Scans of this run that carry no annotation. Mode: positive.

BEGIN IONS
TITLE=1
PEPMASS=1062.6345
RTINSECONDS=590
130.1100 4
132.1038 4
165.0957 4
216.1882 4
217.0768 4
299.1624 4
343.2175 4
376.1721 4
392.1959 4
431.2205 5
685.3812 4
761.4485 5
763.4164 4
764.4286 4
765.2894 5
765.4728 4
1059.7065 4
1062.6364 100
END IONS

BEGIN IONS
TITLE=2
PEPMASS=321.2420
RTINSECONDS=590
95.0868 8
113.0593 8
137.1020 5
139.1115 3
149.1371 8
153.1281 3
165.0919 4
177.1682 5
183.1102 3
199.0989 4
201.1128 3
205.1992 3
217.1063 4
219.1267 3
252.1176 4
265.2527 4
291.2025 4
321.2373 100
END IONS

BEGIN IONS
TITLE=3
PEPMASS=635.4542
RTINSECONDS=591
263.2343 3
299.2560 3
321.2393 2
336.2217 3
337.2051 93
338.2083 18
338.3192 2
339.2131 7
355.2148 100
355.3001 2
356.2159 16
357.2307 5
373.2248 26
374.2294 6
633.4155 24
635.4551 27
END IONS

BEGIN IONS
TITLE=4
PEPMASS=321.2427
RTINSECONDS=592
95.0827 2
97.1002 2
109.1006 3
142.1254 2
143.0879 2
147.1202 3
165.0925 2
179.1373 2
180.0948 2
182.0981 2
193.1291 2
195.1143 2
211.1372 2
213.0820 2
231.1253 2
247.2369 3
252.0891 4
321.2380 100
END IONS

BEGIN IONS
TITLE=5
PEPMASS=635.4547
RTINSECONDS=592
111.1158 2
245.2237 3
309.2073 2
321.2380 3
335.2487 2
337.2064 92
338.2074 15
339.2140 8
340.2272 3
341.1969 2
343.2180 2
355.2146 100
356.2167 17
357.2254 2
373.2249 31
374.2292 5
633.4172 31
635.4515 31
END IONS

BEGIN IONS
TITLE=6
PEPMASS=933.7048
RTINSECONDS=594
337.2042 13
355.2153 18
356.2182 3
373.2251 4
635.4562 100
636.4583 33
637.4623 9
END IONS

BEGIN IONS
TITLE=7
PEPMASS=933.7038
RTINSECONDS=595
337.2043 15
338.2066 2
355.2151 20
356.2184 3
373.2252 6
635.4553 100
636.4579 33
637.4644 14
END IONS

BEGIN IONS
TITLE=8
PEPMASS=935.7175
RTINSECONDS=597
337.2041 18
338.2079 4
343.2197 5
355.2148 25
356.2178 5
373.2249 7
635.4543 100
636.4576 41
637.4661 30
638.4701 9
639.4737 3
END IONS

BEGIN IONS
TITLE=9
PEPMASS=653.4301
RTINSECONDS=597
185.0108 12
215.0561 27
217.0520 13
271.0841 29
284.0912 11
289.0957 14
299.1128 16
337.1820 16
353.1760 55
354.1798 27
355.1782 46
357.1736 12
371.1861 100
372.1898 22
373.1882 76
374.1877 13
375.1833 17
391.2007 12
END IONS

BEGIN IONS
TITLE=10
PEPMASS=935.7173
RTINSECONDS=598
337.2043 19
338.2073 4
343.2207 6
355.2138 26
356.2181 6
373.2250 10
374.2288 2
635.4539 100
636.4573 38
637.4675 43
638.4707 16
639.4772 5
END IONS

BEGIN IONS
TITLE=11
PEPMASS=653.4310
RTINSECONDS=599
185.0130 13
215.0553 37
271.0829 41
299.1126 23
337.1830 31
353.1763 81
354.1800 14
355.1809 53
357.1753 17
358.2588 14
371.1855 100
372.0341 13
372.1873 33
373.1872 62
374.1880 17
375.1862 20
391.2001 14
651.4276 13
END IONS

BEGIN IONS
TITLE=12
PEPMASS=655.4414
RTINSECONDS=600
215.0556 43
271.0837 40
299.1140 31
321.2384 100
337.1827 32
339.1814 20
353.1778 40
355.1795 79
356.1851 29
357.1773 24
361.2701 45
371.1869 74
372.1913 29
373.1872 76
374.1881 26
375.1848 39
653.3925 43
655.4316 21
END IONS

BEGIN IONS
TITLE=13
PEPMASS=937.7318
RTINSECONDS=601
337.2031 36
338.2084 9
339.2186 10
343.2212 24
344.2267 3
355.2145 48
356.2166 12
357.2298 9
373.2255 18
374.2277 4
375.2391 3
635.4533 98
636.4572 49
637.4687 100
638.4719 39
639.4818 32
640.4825 10
641.4725 3
END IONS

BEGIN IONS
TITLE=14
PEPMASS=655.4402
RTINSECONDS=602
185.0110 26
215.0569 32
217.0516 23
271.0834 53
289.0947 24
299.1131 44
321.2380 68
337.1782 56
339.1805 38
353.1741 53
355.1824 84
357.1767 39
371.1851 96
372.1861 30
373.1864 100
375.1859 34
653.3859 58
655.4329 31
END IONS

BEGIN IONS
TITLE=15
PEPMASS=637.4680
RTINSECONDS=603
321.2090 21
321.2355 20
322.2429 6
337.2046 80
338.2083 19
339.2189 70
340.2209 11
343.2230 9
349.2756 7
355.2141 100
356.2155 24
357.2300 56
358.2327 10
373.2255 37
374.2286 5
375.2402 18
635.4526 15
637.4655 24
END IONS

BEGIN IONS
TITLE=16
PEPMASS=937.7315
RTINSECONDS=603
337.2037 33
338.2073 5
339.2194 10
343.2190 19
344.2244 3
355.2139 44
356.2166 9
357.2281 13
373.2244 16
374.2292 5
375.2380 4
635.4532 80
636.4561 35
637.4683 100
638.4700 39
639.4813 43
640.4872 12
641.4904 3
END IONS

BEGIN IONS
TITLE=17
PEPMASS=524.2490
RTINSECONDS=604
135.1165 20
150.0792 26
166.0852 15
251.1277 22
252.1424 18
253.1570 23
265.1508 21
266.1615 22
267.1706 22
276.0501 21
290.0676 79
291.1673 35
292.0639 17
355.2574 97
383.2498 69
383.3647 18
384.2555 23
524.2490 100
END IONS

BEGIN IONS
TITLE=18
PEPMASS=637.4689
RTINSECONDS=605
321.2118 26
321.2330 24
322.2386 5
337.2034 75
338.2063 17
339.2193 81
340.2231 12
343.2224 9
349.2746 6
355.2145 100
356.2165 28
357.2305 53
358.2325 11
373.2239 37
375.2401 26
376.2371 6
635.4506 11
637.4708 27
END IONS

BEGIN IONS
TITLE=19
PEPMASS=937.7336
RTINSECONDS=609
337.2051 25
338.2064 5
339.2185 14
340.2238 3
343.2198 15
355.2144 36
356.2166 7
357.2281 22
358.2345 3
373.2242 13
374.2259 4
375.2417 9
635.4528 52
636.4560 28
637.4689 100
638.4730 42
639.4838 68
640.4879 18
END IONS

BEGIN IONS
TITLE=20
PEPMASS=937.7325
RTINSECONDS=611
337.2045 29
338.2066 8
339.2194 18
340.2218 4
343.2203 19
355.2145 52
356.2173 7
357.2297 20
373.2251 18
374.2275 5
375.2392 8
635.4529 59
636.4564 29
637.4683 100
638.4738 53
639.4819 62
640.4868 20
641.4760 4
END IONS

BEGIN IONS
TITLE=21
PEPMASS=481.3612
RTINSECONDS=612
149.0648 8
163.1477 11
165.0881 15
166.0970 11
175.1454 11
183.1118 9
205.1192 11
237.1895 8
319.2661 8
321.2444 8
321.2774 20
339.2267 11
355.2164 8
358.2249 12
381.2722 22
463.3437 9
479.3412 19
481.3615 100
END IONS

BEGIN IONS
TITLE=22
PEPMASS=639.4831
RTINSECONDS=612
321.2096 28
337.2035 49
338.2053 12
339.2189 100
340.2220 22
341.2148 8
343.2193 31
349.2650 4
355.2135 69
356.2174 19
357.2296 75
358.2326 18
361.2296 9
373.2252 19
375.2393 23
376.2448 5
637.4659 9
639.4822 38
END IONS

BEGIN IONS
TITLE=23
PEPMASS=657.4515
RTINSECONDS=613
185.0100 28
187.0049 28
215.0561 37
271.0835 65
273.0781 36
289.0937 21
299.1135 64
321.2378 100
337.1800 67
338.1842 37
339.1807 48
355.1812 61
356.1831 23
357.1843 44
373.1887 71
374.1933 23
375.1826 33
655.4410 37
END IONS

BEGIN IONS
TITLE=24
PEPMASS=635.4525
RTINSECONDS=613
321.2360 27
322.2438 6
335.2552 8
336.2497 3
337.0968 3
337.2039 67
338.2054 14
338.2395 3
339.2183 31
353.1903 3
355.2152 100
356.2185 8
357.2281 23
373.2242 30
374.2285 5
375.2447 6
633.4167 16
635.4486 22
END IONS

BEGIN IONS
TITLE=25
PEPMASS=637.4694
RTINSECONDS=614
321.2095 27
322.2127 9
323.2555 4
337.2042 85
338.2117 7
339.2190 87
340.2210 21
343.2220 14
355.2140 100
356.2173 19
357.2290 83
358.2336 9
373.2249 56
374.2260 7
375.2400 25
634.4116 4
635.4514 16
637.4667 29
END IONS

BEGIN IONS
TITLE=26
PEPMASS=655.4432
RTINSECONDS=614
170.9950 27
185.0114 29
215.0562 45
217.0563 25
271.0844 57
273.0772 25
299.1130 43
321.2393 75
337.1792 62
339.1807 42
355.1802 82
356.1843 39
371.1855 68
372.1859 27
373.1860 100
374.1892 28
375.1888 37
653.3868 42
END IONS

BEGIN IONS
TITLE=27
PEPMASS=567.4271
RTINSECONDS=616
263.1601 12
321.2072 45
322.2124 11
337.2028 35
338.2084 12
339.2192 100
340.2233 14
343.2188 12
355.2131 60
356.2162 31
357.2287 71
358.2283 22
373.2215 18
374.2285 12
375.2381 18
565.2863 15
565.3348 21
565.4036 11
END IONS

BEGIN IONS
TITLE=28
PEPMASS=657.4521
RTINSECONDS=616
170.9952 36
185.0112 29
215.0580 26
271.0857 69
289.0927 32
299.1125 86
301.1081 33
321.2376 100
323.2510 26
337.1815 47
339.1827 56
341.1759 36
355.1827 91
356.1919 35
357.1830 34
361.2709 24
373.1895 95
375.1826 39
END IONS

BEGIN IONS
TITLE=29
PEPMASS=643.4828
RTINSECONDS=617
321.2085 5
321.2384 10
322.2100 5
339.2177 9
340.2216 14
341.2177 5
343.2202 100
344.2232 17
345.2365 31
346.2388 6
347.2509 8
357.2296 8
358.2337 11
361.2285 24
377.2237 5
605.4700 6
623.4738 5
640.4891 7
END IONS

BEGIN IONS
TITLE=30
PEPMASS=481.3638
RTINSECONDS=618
98.9840 5
130.0737 5
157.0843 4
161.1407 6
165.0951 6
166.0837 4
179.0794 6
205.1243 6
257.1797 4
321.2339 5
321.2720 10
323.2473 5
339.2191 12
357.2203 6
397.3045 14
451.3477 14
479.3544 13
481.3620 100
END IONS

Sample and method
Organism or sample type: Homo sapiens
Mass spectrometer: maXis
Preparation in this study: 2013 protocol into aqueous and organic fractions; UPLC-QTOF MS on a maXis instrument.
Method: aqueous extract, maXis
Material: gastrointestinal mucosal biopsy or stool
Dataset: Human dataset
